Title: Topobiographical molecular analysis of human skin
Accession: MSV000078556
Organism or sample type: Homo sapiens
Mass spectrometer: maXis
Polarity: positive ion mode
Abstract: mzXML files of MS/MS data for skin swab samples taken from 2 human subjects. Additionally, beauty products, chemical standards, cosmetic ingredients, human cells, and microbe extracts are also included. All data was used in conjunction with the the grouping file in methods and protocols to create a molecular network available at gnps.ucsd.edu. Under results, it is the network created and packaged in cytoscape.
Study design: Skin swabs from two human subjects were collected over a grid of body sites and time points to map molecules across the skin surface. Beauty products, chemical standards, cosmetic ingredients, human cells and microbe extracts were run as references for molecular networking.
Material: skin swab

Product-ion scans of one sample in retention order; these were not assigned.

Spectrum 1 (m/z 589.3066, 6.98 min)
589.298:100 142.937:6 510.432:4 469.351:3 511.436:3 265.098:3 485.340:3 333.239:3 283.112:3 282.126:2 509.341:2 421.286:2 470.346:2 337.102:2 371.303:2 546.351:2 569.368:2 239.083:2

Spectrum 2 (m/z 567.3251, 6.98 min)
487.359:100 488.363:30 553.426:8 489.364:5 565.363:4 484.400:4 133.083:3 371.226:3 465.368:3 535.388:3 272.281:3 175.092:2 149.020:2 157.119:2 317.704:2 466.384:2 554.435:2 564.351:2

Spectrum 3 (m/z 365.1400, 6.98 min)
365.135:100 251.048:14 201.162:4 339.162:4 303.143:4 135.116:2 253.206:2 285.136:2 363.169:2 152.059:2 260.952:2 363.218:2 119.074:2 209.152:2 109.100:2 147.060:2 177.087:2 258.149:2

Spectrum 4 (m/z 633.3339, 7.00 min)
630.234:100 513.375:83 631.238:77 142.937:29 177.108:26 514.384:26 133.083:22 629.250:21 239.083:21 275.024:21 224.082:20 134.085:19 631.357:19 631.417:19 289.205:17 514.305:17 625.406:17 237.062:16

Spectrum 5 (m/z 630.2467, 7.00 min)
630.237:100 142.938:19 513.377:17 105.033:14 178.110:13 261.107:11 219.113:10 430.377:10 514.376:10 265.157:10 177.112:9 311.297:9 623.964:9 106.072:8 133.087:8 215.088:8 623.438:8 199.095:8

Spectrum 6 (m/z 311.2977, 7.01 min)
153.132:100 309.217:73 259.208:70 191.106:67 293.290:67 169.151:63 212.229:63

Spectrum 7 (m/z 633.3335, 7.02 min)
513.374:100 631.243:88 631.447:79 630.236:66 623.437:48 177.108:33 142.937:26 514.375:25 287.142:24 239.085:23 625.409:23 509.332:22 553.427:22 210.116:21 241.251:21 625.913:20 133.091:19 188.098:19

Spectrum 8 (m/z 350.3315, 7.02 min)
151.096:100 333.298:72 133.088:36 334.300:17 152.101:15 271.262:14 335.294:12 195.140:9 195.076:8 183.206:8 105.071:8 149.119:8 128.147:7 141.161:7 150.919:7 151.983:7 184.214:7 189.171:7

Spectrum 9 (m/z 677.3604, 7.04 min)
557.399:100 365.137:51 337.102:34 558.402:30 675.461:28 559.395:25 366.135:23 513.362:23 576.412:23 142.941:22 265.098:22 283.113:19 157.098:18 399.301:16 91.057:15 225.140:15 250.235:15 598.445:15

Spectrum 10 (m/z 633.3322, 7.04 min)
633.323:100 630.233:22 513.375:12 514.373:11 553.419:11 554.434:9 553.375:8 631.426:8 210.137:7 318.711:7 469.354:7 622.938:7 335.753:7 371.228:7 524.832:7 631.253:7 183.076:6 197.228:6

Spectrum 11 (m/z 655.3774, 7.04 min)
575.411:100 365.136:40 311.254:25 366.136:22 577.411:21 576.416:18 483.365:16 337.099:12 338.102:12 151.117:12 141.116:10 570.464:10 394.949:9 602.955:9 255.165:9 309.273:9 607.335:9 621.875:9

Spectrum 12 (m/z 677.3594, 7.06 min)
677.352:100 557.402:28 365.135:23 337.100:13 675.464:9 289.215:6 239.087:6 558.399:6 597.450:5 221.143:5 625.460:5 366.137:5 487.318:4 674.403:4 526.865:4 576.424:4 283.101:4 365.248:4

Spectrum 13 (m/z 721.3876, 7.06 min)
721.378:100 601.427:32 602.433:14 619.437:7 311.300:7 142.935:6 620.447:5 557.398:5 305.137:5 719.423:5 621.434:4 622.442:4 718.672:4 513.458:4 594.086:4 627.375:4 211.135:4 232.125:4

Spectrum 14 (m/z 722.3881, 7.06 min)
722.385:100 601.427:98 602.437:27 337.091:17 642.485:15 165.128:14 433.500:14 641.471:14 97.066:13 117.093:13 223.092:13 236.215:12 351.735:12 265.102:11 331.175:11 425.331:11 124.078:11 593.824:11

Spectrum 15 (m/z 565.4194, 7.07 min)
556.895:100 557.386:53 517.345:33 311.254:29 309.184:24 377.207:24 557.900:23 559.389:23 514.881:21 562.366:21 241.262:20 559.893:20 563.363:20 254.140:19 459.285:19 460.295:19 191.103:19 211.173:19

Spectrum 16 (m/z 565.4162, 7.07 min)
565.410:100 557.397:15 559.369:13 556.897:12 133.085:10 516.846:10 557.922:7 443.266:6 562.375:6 563.350:6 559.880:6 134.088:5 265.167:5 265.218:5 438.799:5 467.790:5 558.393:5 155.107:5

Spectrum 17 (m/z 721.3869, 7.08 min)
721.376:100 601.427:27 641.479:14 602.431:14 621.455:9 265.099:9 719.432:8 351.195:7 642.482:7 283.104:6 336.296:6 404.745:6 509.793:6 657.432:6 142.940:6 339.289:6 558.848:6 172.984:5

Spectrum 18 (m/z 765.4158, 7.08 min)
645.455:100 664.460:46 646.455:39 141.111:34 239.091:25 663.464:25 665.478:25 265.905:24 508.398:24 525.274:21 507.404:19 249.908:17 719.238:17 323.846:16 417.304:16 724.499:16 87.042:16 171.129:16

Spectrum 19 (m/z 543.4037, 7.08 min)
543.398:100 534.879:55 535.382:55 537.361:19 133.085:19 494.841:16 289.161:12 498.313:12 157.124:11 538.355:10 437.267:9 494.737:9 537.872:9 333.182:9 413.281:9 183.141:9 201.930:8 227.134:8

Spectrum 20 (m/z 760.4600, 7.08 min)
663.463:100 664.462:50 427.211:22 658.522:15 315.214:14 556.922:11 645.440:11 173.096:10 665.473:10 233.060:10 660.521:10 222.146:9 311.262:9 685.508:9 223.137:8 311.298:8 181.037:8 277.185:8

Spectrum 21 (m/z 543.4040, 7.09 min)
543.396:100 534.886:26 535.388:21 525.385:17 535.896:14 537.361:13 537.868:7 428.757:6 177.109:6 227.123:6 495.349:5 526.864:5 263.231:5 133.086:5 540.850:5 178.115:5 102.069:5 428.268:5

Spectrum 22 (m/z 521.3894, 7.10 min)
521.383:100 512.869:86 515.342:44 513.375:34 513.866:21 133.085:17 515.852:16 177.105:11 415.263:9 230.177:8 516.345:8 425.220:7 470.361:7 499.169:7 370.740:7 97.066:7 305.161:7 356.265:7

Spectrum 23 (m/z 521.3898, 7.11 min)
521.384:100 512.873:54 513.375:23 515.345:19 133.085:14 199.129:12 177.113:11 414.758:10 406.743:9 102.067:8 417.227:8 488.342:7 480.182:7 505.354:7 513.876:7 225.107:7 141.110:6 279.187:6

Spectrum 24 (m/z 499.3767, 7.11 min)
499.370:100 490.856:62 491.360:60 493.334:36 497.359:18 329.305:18 491.858:18 493.838:16 285.283:14 384.236:13 491.977:12 492.368:12 146.097:12 395.234:12 133.088:11 177.111:11 377.209:9 453.792:9

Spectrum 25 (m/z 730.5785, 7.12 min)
173.152:100 231.193:98 713.533:87 227.122:52 115.110:42 125.097:33 295.209:31 275.205:30 347.274:29 338.112:27 298.275:26 293.215:25 375.182:24 392.298:24 416.046:24 663.420:24 175.137:23 209.127:23

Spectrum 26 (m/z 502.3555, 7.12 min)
499.371:100 490.855:83 502.349:76 491.361:70 499.875:53 493.333:51 133.085:37 500.375:37 493.836:30 492.356:23 177.114:22 384.727:18 494.350:17 315.223:16 492.858:15 439.197:14 491.862:14 500.321:13

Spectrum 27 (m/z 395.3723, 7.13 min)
145.100:100 159.115:77 255.209:73 133.100:54 241.196:49 275.272:45 131.084:44 227.178:39 173.133:37 117.069:34 105.069:34 199.148:32 111.116:30 215.176:30 289.285:28 107.083:25 129.069:23 121.101:21

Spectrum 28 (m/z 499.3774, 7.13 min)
499.371:100 490.859:69 491.358:68 491.859:31 497.354:28 493.335:20 177.112:16 177.092:14 349.776:13 133.086:13 482.404:12 493.839:12 285.276:10 102.063:10 461.192:10 274.167:9 452.231:9 415.815:9

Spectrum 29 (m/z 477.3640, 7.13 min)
468.844:100 469.342:72 471.321:36 133.087:20 469.846:19 471.824:14 475.340:12 166.090:11 470.342:11 242.264:11 370.744:10 333.188:10 373.215:10 102.066:10 221.140:9 441.335:8 375.208:7 199.126:7

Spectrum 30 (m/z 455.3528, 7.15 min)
446.831:100 449.309:72 447.333:64 449.809:22 232.127:17 340.213:12 447.835:12 348.718:11 437.290:11 145.102:11 438.817:11 285.279:10 438.319:10 326.285:10 265.160:9 349.219:9 208.142:8 349.715:8

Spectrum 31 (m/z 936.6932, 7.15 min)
936.683:100 205.121:10 372.231:7 226.123:7 492.291:7 119.100:7 144.076:7 477.338:7 894.381:7 465.034:6 857.059:6 198.028:6 921.657:6 145.100:6 283.259:6 398.216:6 411.323:6 435.345:6

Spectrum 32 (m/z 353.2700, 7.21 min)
313.176:100 254.207:84 293.191:84 351.211:81 206.102:78 108.093:75 118.061:75 218.064:75 99.065:72 192.177:72 249.179:69 275.229:69 117.086:66 350.759:66 199.021:59 200.033:59 351.242:59 219.035:53

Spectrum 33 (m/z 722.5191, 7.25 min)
722.508:100 711.442:14 718.562:13 719.513:10 719.561:9 121.109:8 642.456:8 155.112:8 633.151:8 243.119:7 257.144:7 349.267:7 361.236:7 377.250:7 702.546:7 131.070:7 205.041:7 605.695:7

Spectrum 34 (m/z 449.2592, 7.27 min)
369.297:100 370.301:22 449.255:13 239.148:12 435.361:10 371.308:8 367.182:7 143.104:6 177.113:5 133.089:5 123.119:5 164.118:4 149.131:4 109.050:4 194.202:4 223.131:4 309.270:4 447.297:4

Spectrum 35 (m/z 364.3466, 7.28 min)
250.085:100 151.096:48 232.074:48 204.083:32 176.063:32 205.078:31 203.072:27 251.086:15 233.072:14 106.038:13 147.116:13 203.144:13 105.034:12 243.103:12 348.318:12 249.126:11 335.203:11 336.296:11

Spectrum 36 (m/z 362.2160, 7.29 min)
250.085:100 232.076:88 163.074:49 203.071:31 204.080:24 105.032:21 251.090:12 233.082:11 177.067:10 164.077:10 176.059:9 205.082:8 157.028:7 151.096:6 178.071:6 206.094:6 202.062:5 234.080:5

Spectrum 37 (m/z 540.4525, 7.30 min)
523.417:100 540.446:99 524.421:26 327.202:25 133.084:21 265.164:15 525.422:14 285.276:13 413.324:12 330.303:11 177.110:11 329.305:10 328.199:9 197.228:9 221.138:7 284.136:6 414.319:6 537.345:6

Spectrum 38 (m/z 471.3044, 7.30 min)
391.339:100 392.343:51 195.122:42 133.087:15 285.278:12 286.278:12 469.332:11 117.108:8 123.121:8 229.201:8 327.301:8 469.299:8 290.159:7 469.378:7 136.014:7 273.197:7 421.363:7 229.143:7

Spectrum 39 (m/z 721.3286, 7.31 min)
721.318:100 250.085:36 232.073:25 204.078:17 365.134:16 719.475:10 719.440:9 105.032:8 206.136:8 711.444:8 292.201:7 251.090:7 562.274:7 146.095:7 233.154:7 528.313:7 189.105:7 309.700:7

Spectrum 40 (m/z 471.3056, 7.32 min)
391.341:100 195.122:42 392.342:27 177.115:17 469.303:12 241.253:12 327.293:12 359.194:11 453.360:11 273.105:10 236.136:9 123.039:9 155.103:9 171.098:8 219.187:8 256.169:8 283.228:8 285.148:8

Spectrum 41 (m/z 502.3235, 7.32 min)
141.113:100 112.085:21 499.376:16 500.369:12 142.116:11 346.179:10 325.271:9 173.051:8 133.083:8 405.364:8 420.176:8 143.071:7 211.072:7 129.957:7 170.981:7 234.921:7 473.111:7 484.395:7

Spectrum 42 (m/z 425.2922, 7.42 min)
425.286:100 287.197:8 158.092:8 177.087:7 201.165:7 141.069:7 200.135:7 325.281:7 363.325:7 408.349:7 423.363:7 324.322:6 407.325:5

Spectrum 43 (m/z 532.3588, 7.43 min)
435.367:100 436.369:49 452.388:39 119.084:28 530.358:17 453.400:15 111.040:14 133.085:13 120.086:13 217.120:9 513.349:9 529.328:9 183.095:9 267.171:8 277.105:8 107.084:8 240.152:8 328.233:8

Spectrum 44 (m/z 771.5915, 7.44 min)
173.153:100 231.194:31 115.111:28 289.236:15 233.174:14 175.130:13 174.156:12 771.584:10 347.280:8 232.197:7 117.089:6 101.096:6 159.137:6 247.190:6 291.222:5 273.204:4 116.114:4 234.175:3

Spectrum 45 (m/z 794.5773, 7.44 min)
794.570:100 791.617:6 790.619:5 283.261:3 232.199:3 447.285:3 781.529:3 337.102:3 248.161:2 428.313:2 311.294:2 174.155:2 791.518:2 405.341:2 408.751:2 436.831:2 559.278:2 792.621:2

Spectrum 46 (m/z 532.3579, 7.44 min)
435.367:100 452.393:55 436.368:33 453.397:25 530.351:11 309.274:9 295.228:8 133.083:8 285.277:8 499.348:7 223.060:7 239.146:7 529.327:6 177.108:6 257.171:6 513.372:6 260.108:5 437.368:5

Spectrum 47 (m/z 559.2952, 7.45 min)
559.288:100 480.419:14 455.331:11 142.940:10 141.118:8 557.402:8 439.338:7 479.384:7 167.063:7 538.360:7 313.269:6 124.078:6 388.226:6 133.086:5 193.107:5 296.134:5 436.769:5 288.121:5

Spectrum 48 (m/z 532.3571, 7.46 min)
435.368:100 452.395:40 436.370:28 133.087:14 177.112:14 529.347:14 518.996:10 230.977:10 513.823:9 141.114:9 194.161:9 257.179:9 527.336:9 239.148:8 119.048:8 134.085:8 231.167:8 437.368:8

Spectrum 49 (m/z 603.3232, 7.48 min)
603.314:100 524.450:11 483.361:11 142.937:7 596.050:5 499.362:4 263.147:4 274.191:4 321.151:4 413.248:4 327.193:4 151.029:4 239.081:4 494.304:4 147.031:3 245.119:3 326.266:3 351.101:3

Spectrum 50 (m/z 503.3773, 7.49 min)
501.374:100 503.373:30 494.863:19 365.131:15 320.177:10 125.129:9 471.349:9 312.797:8 161.091:8 232.126:8 362.219:8 464.035:8 95.087:8 127.109:8 317.233:8 474.657:8 498.344:8 133.085:7

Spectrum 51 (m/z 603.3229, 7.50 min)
483.362:100 523.361:47 524.451:40 523.415:32 363.071:31 484.367:31 243.117:29 499.359:29 142.936:26 287.146:26 195.055:25 347.251:23 239.081:22 196.066:20 571.657:19 583.022:19 200.151:18 276.156:17

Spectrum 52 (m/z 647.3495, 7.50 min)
647.341:100 527.390:22 384.225:15 528.393:15 337.099:12 287.148:11 239.082:11 183.083:10 284.169:9 443.312:9 201.098:8 243.150:8 149.022:7 210.079:7 298.169:7 374.832:7 126.068:7 265.102:7

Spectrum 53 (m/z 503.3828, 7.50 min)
501.376:100 494.853:12 369.715:9 215.119:8 199.078:8 203.150:8 230.144:8 177.132:7 445.798:7 497.330:7 500.375:7 501.295:7 251.164:7 495.352:7 496.357:7 497.838:7 141.109:7 225.170:7

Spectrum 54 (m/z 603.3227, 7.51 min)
603.314:100 524.449:10 523.420:7 142.939:6 483.362:6 525.454:4 239.087:4 499.360:3 484.368:3 265.107:3 243.122:3 500.364:3 329.217:3 600.373:3 601.421:3 435.301:2 175.132:2 221.143:2

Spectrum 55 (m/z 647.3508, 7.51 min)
527.390:100 239.087:35 142.939:32 528.397:21 309.127:20 483.360:18 195.060:16 391.274:16 131.007:15 347.255:15 141.114:14 283.114:14 299.702:14 337.104:13 456.346:13 144.100:13 237.066:13 567.388:13

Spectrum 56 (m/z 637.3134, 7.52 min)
637.305:100 337.022:68 581.243:33 239.045:15 147.113:11 133.083:10 583.473:10 582.238:10 151.014:9 100.993:8 469.117:8 176.014:7 227.048:7 298.152:7 338.023:7 358.260:7 393.092:7 175.020:6

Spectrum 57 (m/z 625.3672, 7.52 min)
545.402:100 546.405:46 501.374:29 547.409:10 540.446:9 547.299:6 541.439:6 623.473:5 283.272:4 295.234:4 327.157:4 506.673:4 525.419:4 309.280:4 325.164:4 343.805:4 569.331:4 109.064:4

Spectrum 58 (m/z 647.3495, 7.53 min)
647.340:100 527.391:12 528.394:6 239.084:4 543.386:3 568.467:3 177.111:3 142.939:3 337.101:3 188.102:2 265.099:2 287.146:2 567.383:2 117.091:2 195.060:2 210.111:2 347.251:2 365.139:2

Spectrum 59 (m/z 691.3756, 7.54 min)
691.366:100 571.416:40 572.420:14 239.085:6 573.411:6 611.410:5 587.413:5 589.424:5 283.113:4 195.056:4 568.474:4 265.100:4 572.459:4 591.441:4 142.932:4 212.985:3 254.140:3 612.409:3

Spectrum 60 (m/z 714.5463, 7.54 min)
283.262:100 284.263:22 589.424:22 634.458:18 712.010:16 105.033:16 711.504:14 712.495:12 697.506:11 221.134:10 590.424:9 698.513:9 365.138:8 545.386:7 438.049:7 633.465:7 215.144:7 378.219:7

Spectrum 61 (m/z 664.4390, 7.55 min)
584.472:100 585.475:34 589.429:32 567.443:30 586.480:12 365.127:9 133.085:8 306.204:8 337.099:8 585.386:7 332.193:7 367.276:6 568.442:6 141.113:6 636.356:6 107.084:6 123.084:6 275.205:6

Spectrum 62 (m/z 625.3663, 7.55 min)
545.400:100 546.406:31 283.261:14 547.404:7 124.083:6 413.446:6 102.065:6 132.090:6 175.125:6 542.448:6 311.294:6 456.065:5 133.082:5 145.104:5 166.080:5 309.177:5 327.179:5 232.126:5

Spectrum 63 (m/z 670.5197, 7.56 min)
589.426:100 283.262:62 590.431:25 591.431:18 653.478:14 284.262:8 133.085:6 177.114:5 545.397:5 344.247:5 668.492:5 546.401:5 654.485:5 235.107:4 277.221:4 292.174:4 666.963:4 147.111:4

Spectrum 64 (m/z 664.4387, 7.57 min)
584.473:100 585.476:49 589.424:33 567.440:32 586.482:15 568.453:15 661.491:14 177.110:14 658.961:14 416.249:11 459.281:11 133.085:9 659.464:9 265.157:8 524.828:7 177.140:6 409.072:6 109.060:6

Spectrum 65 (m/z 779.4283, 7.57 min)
779.417:100 659.466:53 679.479:29 660.473:21 678.483:11 677.481:10 142.938:8 699.521:7 243.111:7 403.330:7 123.081:6 474.328:6 661.476:6 680.495:6 230.147:6 659.360:6 763.174:6 148.082:6

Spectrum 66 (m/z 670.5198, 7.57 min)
589.428:100 283.262:32 590.430:25 670.512:21 653.480:19 667.975:17 284.268:15 667.469:11 177.106:10 221.136:9 133.081:8 661.941:8 265.163:8 545.404:7 430.327:6 658.971:6 668.478:6 365.136:6

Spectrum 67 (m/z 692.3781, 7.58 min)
692.370:100 571.417:98 689.498:33 572.417:28 690.491:27 239.085:25 265.241:21 527.394:21 611.474:19 133.085:18 142.938:17 177.112:17 332.171:17 684.475:16 331.169:15 689.995:14 391.279:13 195.062:12

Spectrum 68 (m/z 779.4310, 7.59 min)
659.465:100 660.474:55 678.482:43 677.477:23 679.482:16 133.083:15 691.359:15 239.089:12 680.479:11 777.518:11 184.076:10 661.476:10 322.192:9 337.100:9 700.524:9 407.931:9 441.230:8 467.751:8

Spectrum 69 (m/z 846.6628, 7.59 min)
846.651:100 231.195:16 721.511:13 173.153:8 829.623:8 289.235:7 233.166:7 115.114:6 232.201:5 842.586:5 830.619:5 843.595:4 844.564:4 765.525:4 634.497:4 779.426:4 175.131:4 293.042:4

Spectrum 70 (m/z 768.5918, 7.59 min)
768.582:100 672.525:82 673.527:46 751.558:25 655.497:16 677.479:16 674.526:11 766.437:10 193.115:10 224.017:8 177.015:8 196.147:8 732.548:8 103.074:8 114.102:8 177.111:8 300.915:8 335.171:8

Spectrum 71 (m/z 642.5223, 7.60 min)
625.488:100 626.493:56 133.084:50 177.109:38 221.139:29 636.957:29 299.293:24 134.094:19 385.801:19 415.249:19 524.817:19 343.313:18 302.292:18 131.070:16 459.276:16 637.980:16 638.479:16 142.095:16

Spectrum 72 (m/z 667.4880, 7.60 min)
667.480:100 589.427:42 133.085:21 590.433:15 584.473:12 663.448:10 665.435:10 311.292:9 586.471:9 585.475:9 283.266:9 326.208:8 629.434:8 177.112:7 112.089:7 124.078:7 547.825:7 659.988:7

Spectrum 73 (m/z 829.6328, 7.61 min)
173.152:100 309.278:56 231.194:32 115.110:23 175.133:18 289.234:17 310.282:16 174.157:15 117.090:14 232.201:11 269.715:10 812.578:10 405.314:10 175.157:9 349.261:9 811.576:8 347.276:8 825.446:7

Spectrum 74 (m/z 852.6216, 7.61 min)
852.610:100 760.576:15 849.657:11 848.656:9 441.225:5 761.578:4 621.423:3 752.508:3 849.524:3 313.204:3 849.591:3 661.465:3 121.100:3 233.182:3 279.055:3 326.190:3 239.170:2 375.271:2
